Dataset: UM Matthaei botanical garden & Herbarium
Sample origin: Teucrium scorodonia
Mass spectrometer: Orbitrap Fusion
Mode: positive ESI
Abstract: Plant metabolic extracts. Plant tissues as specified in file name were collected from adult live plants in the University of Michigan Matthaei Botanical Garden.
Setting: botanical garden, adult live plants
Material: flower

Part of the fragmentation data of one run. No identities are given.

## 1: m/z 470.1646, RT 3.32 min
121.0650; 31%
170.0414; 2%
179.0464; 9%
230.0626; 4%
251.0673; 15%
308.1960; 6%
320.1013; 72%
323.1096; 6%
324.1140; 10%
334.1064; 6%
339.0740; 14%
357.0843; 10%
399.0951; 7%
421.8893; 3%
470.1712; 100%

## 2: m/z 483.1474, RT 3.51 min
68.0059; 4%
82.9122; 5%
130.0186; 4%
153.1271; 8%
169.0672; 4%
233.0943; 6%
271.0706; 6%
334.0548; 6%
334.0906; 15%
334.1463; 8%
334.2424; 5%
389.0946; 5%
422.0310; 4%
446.6718; 5%
465.1369; 11%
483.1455; 100%

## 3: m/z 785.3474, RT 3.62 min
269.1058; 43%
287.1168; 17%
389.1477; 19%
407.1580; 25%
435.1536; 100%
449.1697; 5%
452.4124; 3%
613.8493; 4%
739.3471; 5%
747.5096; 5%

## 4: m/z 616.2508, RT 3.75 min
161.8287; 5%
167.0703; 85%
173.0600; 18%
181.0857; 10%
187.0761; 6%
203.0685; 6%
205.0858; 100%
217.0856; 37%
219.1017; 5%
231.1011; 19%
235.0964; 25%
247.0966; 16%
249.1115; 10%
265.1071; 35%
321.1113; 27%
323.1267; 10%
330.1094; 22%
339.1250; 7%
351.1220; 7%
371.1496; 9%
383.1482; 63%
385.1635; 23%
401.1593; 39%
424.1732; 23%
436.1754; 100%
454.1846; 38%
586.2291; 7%
598.2258; 15%

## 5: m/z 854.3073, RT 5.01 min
85.0288; 4%
121.0652; 4%
127.0393; 4%
129.0543; 7%
163.0388; 27%
187.0606; 7%
189.0760; 5%
205.0708; 6%
300.1228; 100%
488.1916; 35%

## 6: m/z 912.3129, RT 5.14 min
69.0342; 3%
129.0545; 7%
177.0545; 46%
189.0757; 3%
314.1382; 100%
356.1478; 4%
502.2068; 31%

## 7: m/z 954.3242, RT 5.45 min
69.0341; 3%
85.0289; 3%
127.0390; 5%
129.0546; 5%
177.0544; 47%
187.0600; 3%
314.1382; 100%
502.2066; 26%

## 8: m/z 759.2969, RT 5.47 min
127.0391; 3%
174.0549; 4%
206.0812; 4%
209.1167; 3%
227.1275; 3%
308.0916; 29%
326.1019; 100%
354.0964; 22%
368.1130; 4%
372.1074; 74%
398.0998; 8%
416.1105; 15%
434.1227; 20%
444.1066; 17%
452.1335; 11%
462.1176; 20%
470.1442; 19%
480.1287; 45%
498.1393; 25%
516.1492; 10%

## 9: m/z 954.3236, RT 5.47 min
127.0389; 6%
129.0548; 6%
177.0545; 44%
314.1382; 100%
356.1497; 4%
502.2066; 29%

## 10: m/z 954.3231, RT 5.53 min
109.0287; 3%
127.0392; 4%
129.0550; 7%
161.0597; 7%
177.0545; 48%
187.0598; 6%
189.0759; 3%
205.0706; 4%
296.1285; 3%
314.1382; 100%
502.2071; 34%
747.4108; 4%

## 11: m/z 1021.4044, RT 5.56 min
81.0883; 5%
82.0659; 4%
114.0889; 5%
128.0706; 100%
161.0596; 7%
168.0653; 8%
170.0806; 5%
187.0596; 11%
188.0918; 19%
296.1139; 8%
298.1439; 12%
314.1233; 20%
332.1336; 53%
518.1918; 8%
536.1962; 61%
554.2068; 22%
638.3607; 6%
646.2300; 7%
706.2521; 9%
724.2648; 29%
747.4584; 10%
915.2175; 6%
1021.4109; 13%

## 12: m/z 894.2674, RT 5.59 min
161.0595; 12%
237.0283; 4%
298.1432; 24%
299.1481; 20%
321.0482; 4%
345.0486; 5%
363.0595; 18%
372.1102; 6%
381.0702; 15%
392.1164; 7%
396.1114; 12%
410.1266; 17%
423.0795; 5%
437.0947; 5%
446.1293; 5%
464.1358; 19%
468.1324; 12%
486.2116; 29%
487.2145; 37%
491.1059; 5%
506.1465; 16%
558.1627; 34%
578.1691; 10%
600.1748; 18%
644.2034; 24%
686.2113; 25%
806.2535; 84%
848.2642; 100%

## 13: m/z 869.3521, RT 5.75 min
85.0289; 3%
127.0389; 4%
129.0545; 5%
161.0597; 26%
187.0597; 4%
189.0759; 4%
205.0714; 4%
298.1434; 100%
486.2114; 28%

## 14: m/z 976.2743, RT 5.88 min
261.0278; 20%
279.0381; 14%
303.0392; 13%
321.0495; 25%
336.0913; 43%
354.1006; 67%
363.0600; 31%
371.0643; 15%
381.0709; 19%
392.1159; 32%
396.1112; 48%
405.0705; 37%
423.0795; 18%
446.1282; 25%
447.0806; 15%
464.1374; 39%
468.1281; 23%
506.1488; 67%
558.1640; 23%
600.1736; 27%
644.2015; 27%
686.2099; 55%
728.2191; 22%
806.2521; 34%
848.2634; 99%
890.2762; 100%
932.2914; 48%
976.2850; 18%

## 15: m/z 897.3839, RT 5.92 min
127.0392; 4%
129.0552; 5%
161.0597; 39%
187.0601; 5%
189.0759; 3%
205.0706; 4%
298.1436; 100%
486.2121; 60%

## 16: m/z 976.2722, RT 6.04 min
261.0286; 11%
279.0381; 12%
303.0376; 12%
321.0488; 27%
363.0596; 25%
371.0644; 16%
381.0694; 13%
392.1177; 10%
396.1114; 44%
405.0703; 36%
410.1268; 33%
423.0812; 12%
446.1270; 29%
447.0808; 12%
464.1378; 43%
468.1314; 13%
506.1484; 64%
558.1622; 31%
578.1645; 12%
600.1747; 25%
644.1992; 21%
686.2108; 49%
728.2202; 17%
806.2513; 28%
848.2653; 77%
890.2736; 100%
932.2870; 49%
976.2810; 31%

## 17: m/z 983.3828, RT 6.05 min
85.0288; 3%
109.0288; 3%
127.0389; 6%
129.0547; 5%
161.0596; 32%
187.0599; 3%
298.1436; 100%
486.2119; 44%

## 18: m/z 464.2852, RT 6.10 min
53.9079; 8%
118.0956; 10%
129.0544; 32%
134.1584; 11%
147.0650; 36%
201.1120; 100%
299.1496; 67%
329.1591; 22%
439.8974; 12%

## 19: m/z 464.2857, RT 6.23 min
111.0215; 6%
111.0441; 13%
129.0545; 28%
129.8600; 5%
147.0651; 28%
148.0236; 5%
183.1026; 8%
201.1121; 100%
299.1492; 43%
329.1576; 26%
347.1683; 7%
401.2172; 13%
464.2873; 17%

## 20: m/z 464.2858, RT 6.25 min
111.0443; 10%
129.0547; 40%
147.0653; 35%
201.1119; 100%
299.1488; 37%
302.2202; 6%
329.1595; 39%
401.2168; 21%
464.2808; 18%

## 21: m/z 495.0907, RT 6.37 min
294.0510; 2%
370.0839; 4%
386.0783; 1%
402.0738; 32%
418.0507; 18%
495.0901; 100%

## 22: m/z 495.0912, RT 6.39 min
294.0522; 2%
370.0842; 4%
386.0779; 1%
402.0739; 30%
418.0508; 19%
495.0901; 100%

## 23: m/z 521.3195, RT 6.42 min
58.0317; 2%
96.9132; 2%
183.8299; 3%
184.0731; 15%
185.0769; 4%
267.7566; 3%
383.8965; 3%
457.9002; 4%
503.3044; 13%
504.2930; 4%
521.3198; 100%

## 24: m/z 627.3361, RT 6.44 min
53.0623; 6%
192.1717; 6%
196.0146; 6%
267.2138; 6%
289.0531; 18%
361.2705; 20%
547.0717; 7%
583.3429; 20%
627.3342; 100%

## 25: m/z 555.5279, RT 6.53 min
155.0099; 7%
256.2634; 11%
281.2632; 5%
282.2598; 100%
313.2741; 4%
555.5268; 63%

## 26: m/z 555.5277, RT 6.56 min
155.0103; 5%
256.2633; 12%
281.2629; 5%
282.2597; 100%
555.5267; 62%

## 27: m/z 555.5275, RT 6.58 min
155.0100; 4%
256.2631; 13%
281.2637; 4%
282.2597; 100%
313.2730; 4%
555.5267; 62%

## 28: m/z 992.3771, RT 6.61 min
109.0286; 3%
127.0389; 6%
129.0549; 5%
141.0545; 10%
159.0651; 12%
161.0596; 46%
298.1435; 100%
340.1537; 3%
486.2120; 25%

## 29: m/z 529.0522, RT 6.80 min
176.9923; 3%
195.0031; 8%
294.0519; 4%
335.2577; 2%
370.0825; 4%
386.0779; 1%
402.0741; 37%
418.0504; 18%
511.2424; 2%
529.0513; 100%

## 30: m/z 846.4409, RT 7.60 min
119.0856; 100%
129.0546; 3%
135.0804; 26%
147.0650; 4%
281.1380; 10%
415.2109; 29%

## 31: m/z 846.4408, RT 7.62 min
119.0857; 100%
135.0804; 26%
147.0653; 4%
281.1381; 10%
415.2109; 29%

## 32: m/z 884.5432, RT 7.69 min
473.1957; 3%
474.2036; 3%
500.2189; 1%
506.2306; 3%
517.2230; 3%
530.2307; 2%
533.2176; 17%
534.2248; 8%
545.2175; 32%
546.2241; 3%
547.2335; 11%
562.2565; 7%
573.2114; 2%
574.2197; 4%
605.2388; 35%
606.2457; 28%
607.2540; 5%
608.2590; 1%
852.5172; 7%
884.5428; 100%

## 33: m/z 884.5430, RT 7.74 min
473.1958; 3%
474.2043; 3%
506.2301; 2%
517.2225; 3%
530.2291; 3%
533.2176; 17%
534.2247; 9%
545.2175; 33%
546.2231; 3%
547.2333; 11%
562.2568; 7%
573.2104; 2%
574.2194; 4%
605.2386; 35%
606.2456; 26%
607.2538; 7%
608.2601; 1%
852.5165; 8%
884.5426; 100%

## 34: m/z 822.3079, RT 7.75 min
87.0445; 4%
89.0601; 71%
133.0859; 56%
177.1120; 14%
391.0357; 100%
432.0626; 3%
435.0619; 30%
479.0885; 15%

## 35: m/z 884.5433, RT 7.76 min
473.1955; 3%
474.2043; 3%
506.2303; 3%
517.2225; 3%
530.2303; 3%
533.2177; 17%
534.2247; 9%
545.2175; 32%
546.2239; 3%
547.2333; 11%
562.2568; 7%
573.2120; 1%
574.2199; 4%
605.2386; 34%
606.2457; 28%
607.2537; 7%
608.2570; 1%
852.5170; 7%
884.5428; 100%

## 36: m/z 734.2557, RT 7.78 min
87.0446; 3%
89.0601; 80%
133.0859; 57%
177.1120; 16%
184.0732; 12%
391.0358; 100%
435.0620; 33%
479.0886; 14%
717.2291; 4%

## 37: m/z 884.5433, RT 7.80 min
473.1962; 3%
474.2041; 3%
506.2307; 3%
517.2233; 3%
530.2310; 3%
533.2175; 17%
534.2247; 9%
545.2177; 31%
546.2230; 3%
547.2334; 11%
562.2567; 7%
573.2131; 1%
574.2201; 4%
605.2388; 35%
606.2458; 27%
607.2544; 6%
608.2584; 1%
852.5176; 7%
884.5428; 100%

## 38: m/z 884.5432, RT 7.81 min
473.1969; 3%
474.2041; 3%
506.2297; 3%
517.2230; 3%
530.2303; 3%
533.2173; 17%
534.2245; 9%
545.2175; 33%
546.2230; 3%
547.2332; 11%
562.2563; 7%
573.2116; 2%
574.2194; 4%
590.2510; 1%
605.2385; 34%
606.2457; 27%
607.2542; 6%
608.2565; 1%
852.5162; 7%
884.5425; 100%

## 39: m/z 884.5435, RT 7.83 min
473.1958; 3%
474.2040; 3%
506.2310; 2%
517.2234; 3%
530.2307; 3%
533.2175; 17%
534.2248; 9%
545.2177; 32%
546.2224; 2%
547.2335; 11%
562.2568; 7%
573.2125; 2%
574.2198; 4%
605.2388; 33%
606.2458; 25%
607.2540; 7%
608.2579; 1%
852.5165; 7%
884.5428; 100%

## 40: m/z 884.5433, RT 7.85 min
473.1959; 3%
474.2040; 3%
500.2195; 1%
506.2303; 2%
517.2234; 3%
530.2290; 2%
533.2173; 17%
534.2249; 8%
545.2178; 32%
546.2231; 3%
547.2334; 11%
562.2565; 7%
573.2108; 2%
574.2202; 4%
605.2388; 35%
606.2460; 28%
607.2540; 6%
608.2604; 1%
852.5169; 7%
884.5432; 100%

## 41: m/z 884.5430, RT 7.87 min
473.1958; 2%
474.2038; 3%
506.2313; 3%
517.2218; 3%
530.2302; 3%
533.2176; 17%
534.2249; 9%
545.2178; 33%
546.2228; 3%
547.2335; 11%
562.2567; 7%
573.2102; 1%
574.2194; 4%
605.2390; 34%
606.2460; 26%
607.2546; 5%
852.5176; 8%
884.5432; 100%

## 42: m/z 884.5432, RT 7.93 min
473.1959; 3%
474.2032; 3%
506.2303; 2%
517.2229; 3%
530.2310; 3%
533.2173; 18%
534.2247; 8%
545.2177; 32%
546.2247; 3%
547.2335; 11%
548.2388; 1%
562.2572; 7%
573.2124; 2%
574.2202; 4%
579.2583; 1%
605.2389; 34%
606.2458; 26%
607.2546; 6%
608.2564; 1%
852.5169; 7%
884.5430; 100%

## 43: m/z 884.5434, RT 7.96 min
473.1961; 2%
474.2037; 3%
506.2298; 2%
517.2238; 3%
530.2302; 3%
533.2175; 17%
534.2246; 9%
545.2177; 31%
546.2233; 3%
547.2332; 10%
562.2571; 7%
573.2115; 2%
574.2206; 4%
605.2387; 34%
606.2459; 26%
607.2537; 6%
608.2601; 1%
852.5169; 7%
884.5427; 100%

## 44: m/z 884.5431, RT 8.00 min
473.1958; 2%
474.2041; 4%
506.2302; 2%
517.2235; 3%
530.2310; 2%
533.2175; 18%
534.2244; 9%
545.2176; 32%
546.2228; 2%
547.2333; 11%
548.2354; 1%
562.2565; 7%
573.2119; 2%
574.2195; 4%
605.2388; 34%
606.2458; 26%
607.2542; 6%
608.2573; 1%
852.5170; 8%
884.5427; 100%

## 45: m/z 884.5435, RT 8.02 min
473.1961; 2%
474.2037; 3%
506.2309; 3%
517.2239; 3%
530.2307; 3%
533.2172; 17%
534.2243; 8%
545.2177; 32%
546.2233; 2%
547.2335; 11%
548.2377; 1%
562.2568; 7%
573.2128; 2%
574.2208; 4%
605.2388; 34%
606.2457; 27%
607.2542; 7%
852.5172; 7%
884.5402; 100%

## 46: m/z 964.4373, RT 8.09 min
69.0341; 80%
155.0702; 100%
173.0805; 4%
241.1067; 22%
259.1174; 6%
327.1438; 9%
345.1544; 6%

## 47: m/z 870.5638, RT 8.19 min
459.2166; 3%
460.2254; 2%
492.2513; 2%
516.2514; 1%
519.2383; 11%
520.2459; 8%
531.2389; 11%
532.2444; 1%
533.2540; 6%
534.2575; 1%
548.2773; 6%
560.2422; 2%
591.2595; 11%
592.2665; 25%
593.2749; 8%
594.2786; 2%
838.5362; 3%
870.5630; 100%

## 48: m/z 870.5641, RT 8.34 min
459.2177; 3%
460.2247; 2%
492.2508; 3%
505.2215; 1%
516.2512; 1%
519.2384; 11%
520.2454; 8%
531.2385; 11%
532.2448; 1%
533.2541; 7%
534.2570; 1%
548.2780; 6%
560.2397; 2%
591.2596; 10%
592.2668; 25%
593.2745; 7%
594.2792; 3%
838.5375; 3%
870.5634; 100%

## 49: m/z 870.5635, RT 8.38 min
459.2168; 3%
460.2243; 2%
492.2517; 3%
505.2244; 1%
516.2525; 1%
519.2386; 11%
520.2456; 8%
531.2385; 10%
532.2478; 1%
533.2537; 5%
534.2599; 1%
548.2774; 5%
560.2394; 2%
591.2590; 10%
592.2666; 23%
593.2744; 6%
594.2786; 2%
838.5388; 3%
870.5631; 100%

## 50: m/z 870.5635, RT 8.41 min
459.2167; 3%
460.2244; 2%
492.2522; 2%
505.2215; 1%
516.2510; 1%
519.2382; 11%
520.2462; 8%
531.2386; 11%
532.2430; 1%
533.2540; 6%
548.2778; 6%
560.2415; 1%
591.2592; 10%
592.2667; 24%
593.2750; 6%
594.2789; 2%
838.5373; 3%
870.5632; 100%

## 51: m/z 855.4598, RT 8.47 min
89.0602; 3%
133.0854; 3%
182.9962; 4%
201.0067; 4%
264.9680; 11%
282.9789; 33%
300.9900; 20%
305.9947; 4%
313.2732; 18%
317.1790; 13%
335.1885; 4%
335.2575; 10%
341.0208; 5%
359.0303; 5%
577.2346; 91%
595.2449; 19%
599.2190; 80%
599.3176; 3%
617.2322; 10%
618.2621; 5%
855.4586; 100%
